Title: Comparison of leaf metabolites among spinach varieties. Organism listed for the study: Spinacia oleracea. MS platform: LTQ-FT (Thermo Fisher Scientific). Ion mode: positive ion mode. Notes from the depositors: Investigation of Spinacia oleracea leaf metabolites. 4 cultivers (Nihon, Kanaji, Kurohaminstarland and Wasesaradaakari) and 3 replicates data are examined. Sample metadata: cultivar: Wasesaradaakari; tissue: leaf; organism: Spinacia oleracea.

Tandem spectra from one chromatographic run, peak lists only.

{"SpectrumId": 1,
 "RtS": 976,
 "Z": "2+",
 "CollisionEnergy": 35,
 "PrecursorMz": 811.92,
 "moz": [308.23, 665.95, 666.71, 680.14, 680.84, 681.45, 722.68, 723.48, 728.81, 736.62, 737.46, 788.83, 789.47, 793.67, 794.49, 802.64, 1066.43, 1067.46, 1164.56, 1165.53, 1166.61, 1167.50, 1222.66, 1223.62],
 "i": [3, 4, 15, 23, 44, 11, 5, 14, 4, 36, 100, 23, 5, 6, 9, 3, 8, 6, 6, 13, 17, 3, 5, 9]}

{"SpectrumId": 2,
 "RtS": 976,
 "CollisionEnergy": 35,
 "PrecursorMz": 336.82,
 "moz": [227.21, 288.63, 294.64, 297.95, 303.98, 306.27, 310.04, 312.30, 314.92, 315.80, 321.67, 325.02, 327.50],
 "i": [4, 11, 6, 11, 6, 3, 13, 5, 5, 13, 100, 4, 5]}

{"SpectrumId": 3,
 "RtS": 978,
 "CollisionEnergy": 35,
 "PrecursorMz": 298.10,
 "moz": [136.17, 163.15],
 "i": [100, 6]}

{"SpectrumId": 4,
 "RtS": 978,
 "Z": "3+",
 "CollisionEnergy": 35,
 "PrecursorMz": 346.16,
 "moz": [298.00, 307.24, 313.29, 319.36, 330.97, 410.77, 437.47, 446.37, 460.16, 460.82, 469.31],
 "i": [8, 6, 4, 5, 40, 6, 6, 17, 20, 8, 100]}

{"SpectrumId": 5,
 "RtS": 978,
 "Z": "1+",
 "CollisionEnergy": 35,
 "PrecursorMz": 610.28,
 "moz": [195.11, 196.22, 236.23, 237.23, 337.22, 365.24, 366.32, 368.22, 369.32, 397.18, 398.20, 435.27, 436.12, 437.11, 448.26, 449.20, 577.36, 578.21, 592.22, 593.28],
 "i": [15, 6, 9, 4, 3, 9, 13, 8, 10, 59, 100, 4, 13, 14, 80, 94, 8, 35, 6, 5]}

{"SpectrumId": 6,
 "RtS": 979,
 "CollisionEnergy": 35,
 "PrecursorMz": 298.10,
 "moz": [136.17, 163.16],
 "i": [100, 6]}

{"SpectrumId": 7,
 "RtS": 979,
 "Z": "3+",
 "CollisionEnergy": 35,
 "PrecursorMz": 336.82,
 "moz": [227.26, 288.60, 294.58, 297.87, 303.94, 306.30, 309.91, 312.30, 315.02, 315.71, 321.64, 327.63, 396.98, 410.63, 419.87, 423.07, 423.80, 432.36, 436.24, 437.17, 446.30, 451.39, 455.14, 455.75, 460.34, 469.34, 483.35],
 "i": [3, 13, 4, 13, 8, 3, 9, 3, 3, 14, 99, 6, 12, 7, 5, 4, 4, 42, 3, 5, 47, 5, 84, 38, 17, 100, 5]}

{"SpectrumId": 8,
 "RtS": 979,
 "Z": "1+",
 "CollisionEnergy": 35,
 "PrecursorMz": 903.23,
 "moz": [389.13, 551.10],
 "i": [100, 12]}

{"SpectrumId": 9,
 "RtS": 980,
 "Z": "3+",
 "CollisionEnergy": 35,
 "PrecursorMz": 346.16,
 "moz": [297.98, 307.36, 313.31, 319.28, 330.97, 396.87, 410.89, 437.32, 446.19, 446.87, 460.32, 469.37],
 "i": [6, 5, 3, 6, 39, 4, 7, 4, 17, 4, 32, 100]}

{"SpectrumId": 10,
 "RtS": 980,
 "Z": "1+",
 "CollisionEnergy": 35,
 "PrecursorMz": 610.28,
 "moz": [174.21, 195.15, 196.12, 224.22, 236.21, 365.22, 366.23, 368.20, 369.16, 397.24, 398.24, 434.18, 435.35, 436.19, 437.21, 448.21, 449.17, 577.27, 578.28, 592.27],
 "i": [4, 19, 5, 3, 8, 11, 13, 8, 10, 80, 92, 3, 4, 11, 13, 100, 90, 13, 30, 6]}

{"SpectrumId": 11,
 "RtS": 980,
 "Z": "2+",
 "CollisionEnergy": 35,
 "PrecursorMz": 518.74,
 "moz": [414.64, 428.38, 432.24, 437.52, 446.41, 455.36, 460.35, 469.37, 486.71, 487.39, 495.89, 504.75, 509.83],
 "i": [5, 9, 6, 8, 96, 3, 100, 48, 19, 13, 20, 3, 8]}

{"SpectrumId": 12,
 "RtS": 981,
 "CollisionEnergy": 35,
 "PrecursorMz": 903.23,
 "moz": [389.12, 551.18],
 "i": [100, 15]}

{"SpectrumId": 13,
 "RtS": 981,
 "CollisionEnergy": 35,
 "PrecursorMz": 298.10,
 "moz": [136.15, 163.15],
 "i": [100, 6]}

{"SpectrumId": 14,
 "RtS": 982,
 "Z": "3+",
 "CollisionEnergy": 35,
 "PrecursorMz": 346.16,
 "moz": [298.04, 307.28, 313.37, 319.36, 330.99, 410.74, 437.23, 446.45, 460.34, 469.33],
 "i": [9, 9, 5, 6, 47, 4, 5, 18, 28, 100]}

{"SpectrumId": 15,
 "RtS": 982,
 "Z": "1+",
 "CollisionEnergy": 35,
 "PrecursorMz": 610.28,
 "moz": [174.26, 195.12, 196.25, 224.19, 236.14, 237.17, 365.22, 366.29, 368.33, 369.29, 397.21, 398.24, 435.36, 436.23, 437.21, 448.18, 449.19, 577.19, 578.22, 592.29],
 "i": [4, 13, 7, 3, 6, 5, 8, 12, 7, 13, 62, 100, 4, 9, 14, 66, 87, 8, 33, 6]}

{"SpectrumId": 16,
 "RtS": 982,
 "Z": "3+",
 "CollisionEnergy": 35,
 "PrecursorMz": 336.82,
 "moz": [288.68, 297.89, 304.04, 315.21, 315.86, 321.60, 327.97, 396.84, 410.75, 432.17, 432.88, 437.41, 446.33, 455.33, 460.14, 460.82, 469.39],
 "i": [10, 6, 12, 5, 8, 67, 3, 5, 7, 25, 7, 3, 35, 100, 5, 3, 45]}

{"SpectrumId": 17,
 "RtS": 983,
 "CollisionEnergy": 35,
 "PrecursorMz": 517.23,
 "moz": [223.19, 241.14, 270.72, 319.21, 333.02, 337.02, 355.18, 363.67, 385.21, 429.21, 430.46, 448.73, 458.68, 459.36, 468.26, 471.21, 475.38, 484.38, 486.02, 494.70, 499.18, 504.77, 506.93],
 "i": [81, 9, 4, 3, 4, 3, 8, 4, 100, 7, 4, 5, 5, 3, 3, 7, 6, 7, 6, 4, 11, 7, 4]}

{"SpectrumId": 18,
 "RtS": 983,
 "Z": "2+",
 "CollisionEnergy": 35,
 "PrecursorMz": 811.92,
 "moz": [666.68, 680.12, 680.88, 722.57, 723.45, 728.54, 736.40, 737.22, 737.92, 788.82, 789.54, 794.10, 995.52, 1065.52, 1066.44, 1067.62, 1164.49, 1165.54, 1166.53, 1167.64, 1221.60, 1222.54, 1223.58],
 "i": [18, 23, 52, 7, 18, 9, 12, 100, 23, 15, 5, 15, 4, 4, 5, 5, 6, 12, 16, 4, 4, 5, 6]}

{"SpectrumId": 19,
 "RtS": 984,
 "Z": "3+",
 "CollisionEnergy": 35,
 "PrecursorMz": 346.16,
 "moz": [297.92, 307.33, 313.25, 319.43, 325.06, 330.97, 410.87, 437.38, 446.21, 446.85, 460.32, 469.34],
 "i": [8, 8, 4, 3, 3, 44, 5, 5, 18, 8, 33, 100]}

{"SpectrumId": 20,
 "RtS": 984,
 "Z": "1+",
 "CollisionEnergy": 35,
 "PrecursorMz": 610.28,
 "moz": [195.18, 196.26, 224.28, 236.18, 365.21, 366.33, 368.26, 369.28, 397.26, 398.24, 436.21, 437.19, 448.24, 449.30, 577.25, 578.25, 592.24],
 "i": [19, 4, 3, 9, 11, 9, 13, 9, 86, 87, 14, 9, 100, 84, 14, 30, 3]}

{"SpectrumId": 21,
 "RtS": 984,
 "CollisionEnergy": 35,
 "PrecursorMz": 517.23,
 "moz": [205.14, 223.26, 337.06, 355.17, 385.20, 459.29, 473.03, 487.18, 499.06, 507.58],
 "i": [6, 52, 3, 7, 100, 7, 7, 4, 14, 3]}

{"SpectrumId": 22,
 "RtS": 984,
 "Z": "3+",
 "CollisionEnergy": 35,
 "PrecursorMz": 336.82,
 "moz": [288.64, 297.93, 304.13, 312.27, 315.55, 321.60, 327.54, 396.93, 423.67, 432.36, 437.31, 441.51, 446.33, 455.31, 456.25, 460.21, 460.83, 469.40],
 "i": [12, 13, 11, 6, 8, 100, 4, 8, 6, 33, 4, 3, 50, 91, 3, 6, 4, 48]}

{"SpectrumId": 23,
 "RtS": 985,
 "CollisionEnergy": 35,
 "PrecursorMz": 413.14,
 "moz": [268.15, 281.07],
 "i": [10, 100]}

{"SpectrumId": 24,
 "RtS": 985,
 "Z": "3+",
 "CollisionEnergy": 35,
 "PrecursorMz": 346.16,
 "moz": [297.93, 307.36, 313.24, 319.38, 331.01, 410.76, 437.34, 446.37, 460.19, 460.82, 469.38],
 "i": [12, 7, 5, 3, 56, 6, 5, 24, 25, 8, 100]}

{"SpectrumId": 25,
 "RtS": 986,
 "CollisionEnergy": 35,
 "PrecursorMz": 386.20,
 "moz": [115.17, 145.18, 206.46, 207.16, 223.34, 224.26, 236.84, 257.89, 258.72, 294.19, 295.04, 367.38, 368.54, 377.74],
 "i": [8, 4, 6, 6, 4, 3, 23, 5, 25, 10, 100, 5, 36, 3]}

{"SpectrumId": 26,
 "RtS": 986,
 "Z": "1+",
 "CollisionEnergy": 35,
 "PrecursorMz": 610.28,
 "moz": [195.16, 196.17, 236.30, 237.18, 349.27, 365.14, 366.12, 368.25, 369.28, 397.26, 398.24, 436.16, 437.23, 448.21, 449.20, 577.46, 578.19, 592.24, 593.27],
 "i": [13, 6, 8, 3, 3, 8, 11, 6, 14, 54, 95, 9, 11, 52, 100, 5, 39, 4, 4]}

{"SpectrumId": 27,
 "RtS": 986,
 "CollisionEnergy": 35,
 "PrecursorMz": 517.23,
 "moz": [183.05, 205.39, 223.24, 355.17, 359.00, 385.17, 394.19, 427.44, 432.90, 445.16, 464.74, 468.29, 473.37, 483.00, 496.97, 499.04, 499.90, 503.75],
 "i": [3, 3, 41, 13, 4, 100, 6, 3, 5, 7, 3, 3, 4, 4, 4, 12, 4, 4]}

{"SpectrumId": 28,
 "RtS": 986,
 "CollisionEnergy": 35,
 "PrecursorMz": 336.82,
 "moz": [118.29, 288.64, 294.56, 298.04, 301.41, 303.91, 306.54, 310.04, 312.08, 315.61, 319.24, 321.67, 327.54],
 "i": [3, 16, 3, 15, 3, 15, 4, 4, 3, 15, 4, 100, 5]}

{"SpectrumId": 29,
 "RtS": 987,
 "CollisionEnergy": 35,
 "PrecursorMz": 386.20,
 "moz": [115.10, 163.01, 206.18, 207.06, 224.28, 236.72, 237.35, 258.20, 258.92, 294.38, 294.98, 296.14, 327.48, 347.60, 350.23, 359.47, 366.88, 368.10, 368.86],
 "i": [5, 6, 4, 6, 9, 15, 7, 11, 14, 12, 100, 4, 3, 7, 4, 5, 3, 25, 21]}

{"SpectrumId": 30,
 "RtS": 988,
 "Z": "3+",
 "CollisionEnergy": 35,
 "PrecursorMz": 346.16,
 "moz": [298.00, 307.26, 313.25, 319.47, 325.09, 330.94, 332.03, 336.95, 437.33, 446.20, 446.87, 460.16, 460.81, 469.29],
 "i": [8, 6, 8, 4, 4, 47, 3, 3, 5, 22, 6, 24, 7, 100]}

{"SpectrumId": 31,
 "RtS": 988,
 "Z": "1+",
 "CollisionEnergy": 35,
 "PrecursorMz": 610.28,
 "moz": [174.31, 195.14, 196.08, 236.18, 237.18, 348.28, 365.21, 366.18, 368.21, 369.12, 397.19, 398.18, 436.23, 437.20, 448.16, 449.15, 577.37, 578.31, 592.44, 593.28],
 "i": [4, 15, 6, 8, 4, 4, 10, 12, 11, 8, 66, 95, 10, 10, 61, 100, 8, 27, 5, 4]}

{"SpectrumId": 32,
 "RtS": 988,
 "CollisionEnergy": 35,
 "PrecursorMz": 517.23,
 "moz": [183.32, 210.63, 223.26, 244.39, 319.19, 341.13, 355.01, 363.87, 376.63, 383.59, 384.98, 421.31, 423.15, 430.71, 431.69, 435.36, 442.41, 445.32, 446.42, 448.38, 449.95, 451.60, 453.13, 455.33, 459.23, 461.95, 467.94, 473.28, 480.37, 485.79, 494.71, 496.91, 498.93, 503.89, 507.65, 508.89],
 "i": [6, 4, 73, 4, 8, 5, 30, 8, 6, 5, 100, 8, 10, 5, 6, 4, 7, 12, 5, 6, 8, 10, 6, 4, 15, 8, 19, 13, 10, 21, 9, 6, 13, 14, 23, 13]}

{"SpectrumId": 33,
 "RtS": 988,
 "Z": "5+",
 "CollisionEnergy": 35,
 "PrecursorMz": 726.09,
 "moz": [677.18, 680.89, 686.55, 689.94, 709.94, 713.50, 805.83, 828.88, 830.93, 833.54, 837.95, 850.83, 853.14, 857.75, 862.22, 863.23, 866.53, 867.50, 1116.68],
 "i": [3, 6, 4, 16, 3, 26, 6, 3, 5, 10, 83, 4, 3, 19, 100, 3, 3, 22, 6]}

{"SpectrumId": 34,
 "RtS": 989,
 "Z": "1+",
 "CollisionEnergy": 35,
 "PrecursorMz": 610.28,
 "moz": [174.19, 195.12, 196.18, 236.16, 237.22, 337.27, 365.18, 366.19, 368.25, 369.29, 397.22, 398.22, 435.42, 436.27, 437.17, 448.21, 449.26, 530.80, 577.25, 578.32, 592.13, 593.14],
 "i": [3, 16, 6, 10, 4, 4, 11, 15, 8, 9, 78, 98, 4, 13, 11, 83, 100, 4, 10, 33, 5, 4]}

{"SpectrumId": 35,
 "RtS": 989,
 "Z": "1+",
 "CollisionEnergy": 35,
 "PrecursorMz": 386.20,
 "moz": [115.23, 133.11, 145.14, 150.04, 163.07, 206.71, 223.15, 224.31, 236.84, 240.86, 243.14, 244.25, 254.16, 258.45, 259.07, 290.08, 293.40, 294.30, 294.95, 332.32, 350.03, 354.32, 367.50, 368.23, 368.93, 377.60],
 "i": [5, 6, 4, 4, 4, 9, 14, 21, 23, 5, 4, 3, 4, 21, 15, 8, 6, 9, 100, 3, 6, 5, 6, 32, 36, 3]}

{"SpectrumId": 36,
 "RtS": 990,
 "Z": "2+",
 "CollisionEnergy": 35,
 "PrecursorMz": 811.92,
 "moz": [666.16, 666.98, 680.18, 680.90, 723.19, 723.97, 728.54, 736.73, 737.50, 788.96, 794.04, 795.01, 802.39, 995.61, 1066.53, 1067.54, 1164.49, 1165.50, 1166.55, 1167.56, 1222.49, 1223.60],
 "i": [10, 9, 28, 49, 22, 5, 3, 33, 100, 28, 9, 4, 4, 4, 6, 6, 6, 9, 15, 4, 5, 6]}

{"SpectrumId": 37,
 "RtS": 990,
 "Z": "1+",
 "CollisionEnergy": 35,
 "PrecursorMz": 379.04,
 "moz": [309.98, 310.94],
 "i": [35, 100]}

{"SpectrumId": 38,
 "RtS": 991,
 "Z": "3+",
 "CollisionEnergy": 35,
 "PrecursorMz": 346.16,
 "moz": [297.90, 307.23, 313.22, 324.82, 328.07, 330.88, 332.14, 410.64, 437.38, 446.30, 460.12, 460.84, 468.24, 469.19, 469.80],
 "i": [10, 9, 6, 4, 4, 60, 12, 6, 4, 27, 34, 7, 4, 100, 16]}

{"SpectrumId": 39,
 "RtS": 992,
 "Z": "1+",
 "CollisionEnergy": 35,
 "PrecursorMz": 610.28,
 "moz": [195.13, 196.25, 236.15, 237.13, 337.16, 365.19, 366.17, 368.18, 369.14, 397.21, 398.21, 436.09, 437.17, 448.24, 449.20, 530.78, 577.26, 578.31, 592.27, 593.10],
 "i": [17, 7, 9, 4, 3, 9, 15, 11, 10, 65, 100, 9, 15, 84, 100, 6, 4, 46, 6, 6]}

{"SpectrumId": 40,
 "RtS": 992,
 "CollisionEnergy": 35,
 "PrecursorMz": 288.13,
 "moz": [95.22, 112.26, 138.22, 177.11, 221.15, 270.21, 279.13],
 "i": [40, 100, 41, 89, 6, 45, 5]}
